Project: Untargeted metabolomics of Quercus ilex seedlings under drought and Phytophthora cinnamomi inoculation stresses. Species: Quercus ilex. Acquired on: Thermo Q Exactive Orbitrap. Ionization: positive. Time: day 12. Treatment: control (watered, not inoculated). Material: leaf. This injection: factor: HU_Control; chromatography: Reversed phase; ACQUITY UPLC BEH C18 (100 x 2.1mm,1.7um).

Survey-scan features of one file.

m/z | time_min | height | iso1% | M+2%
185.117 | 4.29 | 1.6e6 | - | -
427.193 | 4.30 | 3.1e6 | 21 | -
305.102 | 4.30 | 2.9e6 | 17 | -
373.183 | 4.30 | 6.2e6 | 16 | -
209.114 | 4.30 | 6.1e6 | 11 | -
199.060 | 4.30 | 3.3e6 | 8 | -
439.122 | 4.30 | 3.1e6 | 22 | -
93.070 | 4.30 | 1.8e6 | - | -
422.238 | 4.30 | 1.8e6 | 18 | -
147.044 | 4.30 | 1.7e6 | - | -
209.081 | 4.30 | 1.4e6 | - | -
153.127 | 4.31 | 1.0e7 | 10 | -
135.117 | 4.31 | 4.0e6 | 10 | -
145.086 | 4.31 | 3.4e6 | 7 | -
349.149 | 4.31 | 3.0e6 | 17 | -
366.236 | 4.31 | 1.7e6 | 21 | -
424.253 | 4.31 | 1.5e6 | - | -
227.164 | 4.31 | 1.4e6 | 17 | -
191.091 | 4.31 | 1.4e6 | - | -
335.133 | 4.31 | 4.2e6 | 15 | -
191.143 | 4.31 | 3.4e6 | - | -
565.188 | 4.31 | 1.3e6 | 29 | -
134.996 | 4.32 | 4.7e6 | - | -
441.136 | 4.32 | 1.3e6 | 17 | -
239.125 | 4.32 | 1.5e6 | - | -
473.105 | 4.33 | 4.4e6 | 24 | -
211.096 | 4.33 | 1.7e6 | - | -
181.086 | 4.33 | 1.6e6 | 13 | -
134.996 | 4.34 | 4.5e6 | - | -
271.060 | 4.34 | 4.3e6 | 16 | -
471.019 | 4.34 | 4.1e6 | 24 | 6
199.096 | 4.34 | 3.4e6 | 11 | -
451.123 | 4.34 | 2.4e6 | 25 | -
221.078 | 4.34 | 1.8e6 | 14 | 61
243.065 | 4.34 | 1.5e6 | 17 | -
197.081 | 4.34 | 1.5e6 | - | -
222.076 | 4.35 | 8.9e6 | 12 | -
398.201 | 4.35 | 4.9e6 | - | -
406.110 | 4.35 | 4.1e6 | 20 | -
248.073 | 4.35 | 2.7e6 | 19 | -
405.136 | 4.35 | 2.2e6 | 18 | -
358.269 | 4.35 | 1.3e6 | 22 | -
457.191 | 4.35 | 1.1e7 | 20 | 4
474.217 | 4.35 | 8.3e6 | 20 | 4
403.157 | 4.35 | 5.3e6 | 19 | -
439.180 | 4.35 | 3.9e6 | 20 | -
219.122 | 4.35 | 1.6e6 | - | -
339.166 | 4.36 | 2.4e6 | 18 | -
502.249 | 4.36 | 2.3e6 | 23 | -
267.086 | 4.36 | 1.6e6 | 15 | -
153.127 | 4.37 | 9.0e6 | - | -
211.130 | 4.37 | 3.8e6 | 10 | -
511.178 | 4.37 | 3.4e6 | 26 | -
193.086 | 4.37 | 3.1e6 | 12 | -
506.223 | 4.37 | 1.5e6 | 22 | -
223.090 | 4.37 | 1.3e6 | - | -
347.131 | 4.37 | 9.7e6 | 14 | 7
449.162 | 4.37 | 9.7e6 | 19 | 3
127.075 | 4.37 | 2.8e6 | - | -
349.183 | 4.37 | 2.6e6 | 21 | -
121.101 | 4.38 | 9.8e6 | 9 | -
123.044 | 4.38 | 8.5e6 | 8 | -
163.148 | 4.38 | 7.1e6 | 13 | -
389.216 | 4.38 | 6.0e6 | 23 | -
342.175 | 4.38 | 5.5e6 | 13 | -
371.206 | 4.38 | 4.7e6 | 18 | -
163.075 | 4.38 | 4.4e6 | 11 | -
203.068 | 4.38 | 3.2e6 | 11 | -
107.085 | 4.38 | 3.1e6 | 10 | -
460.138 | 4.38 | 3.1e6 | 31 | -
491.179 | 4.38 | 2.8e6 | 29 | -
201.052 | 4.38 | 2.4e6 | - | -
227.125 | 4.38 | 2.3e6 | - | -
109.101 | 4.38 | 2.3e6 | - | -
115.075 | 4.38 | 2.1e6 | - | -
119.085 | 4.38 | 2.0e6 | - | -
179.070 | 4.38 | 1.9e6 | 12 | -
187.133 | 4.38 | 1.8e6 | - | -
344.227 | 4.38 | 1.7e6 | 21 | -
117.091 | 4.38 | 1.6e6 | - | -
505.204 | 4.38 | 1.6e6 | - | -
147.117 | 4.38 | 1.6e6 | - | -
426.200 | 4.38 | 1.5e6 | 45 | -
109.065 | 4.38 | 1.5e6 | - | -
198.112 | 4.38 | 1.3e6 | - | -
175.148 | 4.38 | 7.4e6 | 16 | -
173.132 | 4.38 | 6.2e6 | 14 | -
452.285 | 4.38 | 5.7e6 | 23 | -
151.111 | 4.38 | 4.3e6 | 12 | -
167.143 | 4.38 | 4.2e6 | 13 | -
153.091 | 4.38 | 3.6e6 | 12 | -
133.101 | 4.38 | 3.3e6 | 10 | -
123.117 | 4.38 | 1.6e6 | - | -
275.091 | 4.39 | 5.2e6 | 16 | -
153.054 | 4.39 | 4.5e6 | 10 | -
437.143 | 4.39 | 1.9e6 | 24 | -
257.138 | 4.39 | 9.7e6 | 15 | -
436.217 | 4.39 | 2.9e6 | 25 | -
165.091 | 4.39 | 2.5e6 | 11 | -
169.049 | 4.39 | 2.5e6 | 9 | -
493.159 | 4.39 | 1.7e6 | 28 | -
331.102 | 4.39 | 1.7e6 | 15 | -
507.168 | 4.40 | 1.5e6 | 24 | -
499.201 | 4.40 | 4.1e6 | 26 | 5
516.228 | 4.40 | 2.9e6 | 24 | -
223.094 | 4.41 | 5.9e6 | 11 | -
169.086 | 4.41 | 4.0e6 | 12 | -
470.369 | 4.41 | 2.8e6 | 26 | -
201.112 | 4.41 | 2.7e6 | 12 | -
322.173 | 4.42 | 2.4e6 | 15 | -
309.142 | 4.43 | 2.0e6 | 15 | -
153.127 | 4.44 | 1.1e7 | 11 | -
373.183 | 4.44 | 9.2e6 | 18 | -
370.170 | 4.44 | 3.8e6 | - | -
102.970 | 4.44 | 1.7e6 | - | -
211.096 | 4.44 | 1.3e6 | - | -
329.120 | 4.44 | 3.8e6 | 13 | -
307.138 | 4.44 | 3.3e6 | 12 | -
289.128 | 4.44 | 3.2e6 | 15 | -
136.989 | 4.45 | 2.7e6 | - | -
173.028 | 4.45 | 6.0e6 | - | -
134.996 | 4.45 | 4.8e6 | - | -
225.109 | 4.45 | 3.5e6 | 9 | -
171.101 | 4.45 | 2.7e6 | 10 | -
355.102 | 4.45 | 2.0e6 | 15 | -
137.059 | 4.46 | 8.5e6 | 9 | -
135.117 | 4.46 | 4.5e6 | 10 | -
355.172 | 4.46 | 2.0e6 | 17 | -
249.112 | 4.47 | 5.6e6 | 16 | -
147.044 | 4.47 | 3.6e6 | 10 | -
605.219 | 4.47 | 2.3e6 | 38 | -
293.147 | 4.47 | 1.9e6 | 14 | -
155.106 | 4.47 | 1.3e6 | - | -
425.141 | 4.47 | 5.3e6 | 18 | -
420.186 | 4.47 | 3.2e6 | 20 | -
402.212 | 4.47 | 2.3e6 | 18 | -
369.151 | 4.47 | 2.3e6 | 18 | -
109.065 | 4.47 | 1.6e6 | - | -
397.146 | 4.47 | 1.6e6 | 20 | -
213.112 | 4.47 | 1.4e6 | - | -
271.165 | 4.47 | 1.3e6 | 15 | -
374.180 | 4.48 | 8.8e6 | 19 | 3
449.162 | 4.48 | 5.1e6 | 19 | -
169.049 | 4.48 | 3.5e6 | 8 | -
411.125 | 4.48 | 3.3e6 | 20 | -
195.101 | 4.48 | 3.2e6 | 10 | -
227.125 | 4.48 | 2.5e6 | 11 | -
547.141 | 4.48 | 2.3e6 | 29 | -
507.168 | 4.48 | 1.3e6 | 18 | -
325.173 | 4.48 | 1.3e6 | - | -
515.186 | 4.48 | 2.9e6 | 24 | -
91.039 | 4.48 | 2.1e6 | - | -
121.065 | 4.48 | 1.7e6 | - | -
467.152 | 4.49 | 2.0e6 | 21 | -
211.130 | 4.49 | 1.6e6 | - | -
367.078 | 4.49 | 1.5e6 | 15 | -
373.183 | 4.51 | 4.1e6 | - | -
184.169 | 4.51 | 2.1e6 | 12 | -
371.167 | 4.51 | 9.0e6 | 18 | -
405.136 | 4.51 | 2.3e6 | 16 | -
325.139 | 4.51 | 2.1e6 | 16 | -
611.160 | 4.51 | 1.5e6 | 31 | -
395.131 | 4.52 | 4.3e6 | 19 | -
161.059 | 4.52 | 3.9e6 | 12 | -
390.175 | 4.52 | 1.8e6 | - | -
249.112 | 4.53 | 5.3e6 | 14 | -
219.101 | 4.53 | 2.6e6 | 14 | -
398.201 | 4.53 | 2.3e6 | 20 | -
605.219 | 4.53 | 1.6e6 | - | -
370.170 | 4.53 | 6.2e6 | - | -
335.133 | 4.53 | 5.2e6 | 15 | -
145.086 | 4.53 | 3.5e6 | 8 | -
349.149 | 4.53 | 2.9e6 | 18 | -
191.091 | 4.53 | 1.4e6 | - | -
189.127 | 4.54 | 7.9e6 | 13 | -
409.183 | 4.54 | 7.1e6 | 20 | 3
404.227 | 4.54 | 1.8e6 | 17 | -
197.117 | 4.54 | 1.9e6 | - | -
367.196 | 4.54 | 1.5e6 | 19 | -
255.080 | 4.54 | 1.3e6 | - | -
471.206 | 4.55 | 8.8e6 | 20 | 4
213.112 | 4.55 | 5.6e6 | 12 | -
397.146 | 4.55 | 4.7e6 | 20 | -
392.191 | 4.55 | 3.9e6 | 20 | -
207.099 | 4.55 | 1.5e6 | - | -
521.183 | 4.56 | 4.6e6 | 22 | 6
563.154 | 4.56 | 2.1e6 | 37 | -
153.127 | 4.58 | 8.7e6 | 11 | -
211.130 | 4.58 | 6.3e6 | 10 | -
362.241 | 4.58 | 2.0e6 | 19 | -
405.136 | 4.58 | 1.9e6 | 16 | -
449.162 | 4.59 | 4.0e6 | 20 | 19
125.039 | 4.59 | 3.5e6 | - | -
219.101 | 4.60 | 1.0e7 | 13 | -
288.216 | 4.60 | 6.8e6 | 17 | -
265.141 | 4.60 | 6.1e6 | 14 | -
469.167 | 4.60 | 5.8e6 | 23 | -
260.185 | 4.60 | 4.9e6 | 14 | -
427.157 | 4.60 | 2.4e6 | 17 | -
225.109 | 4.60 | 2.2e6 | 11 | 13
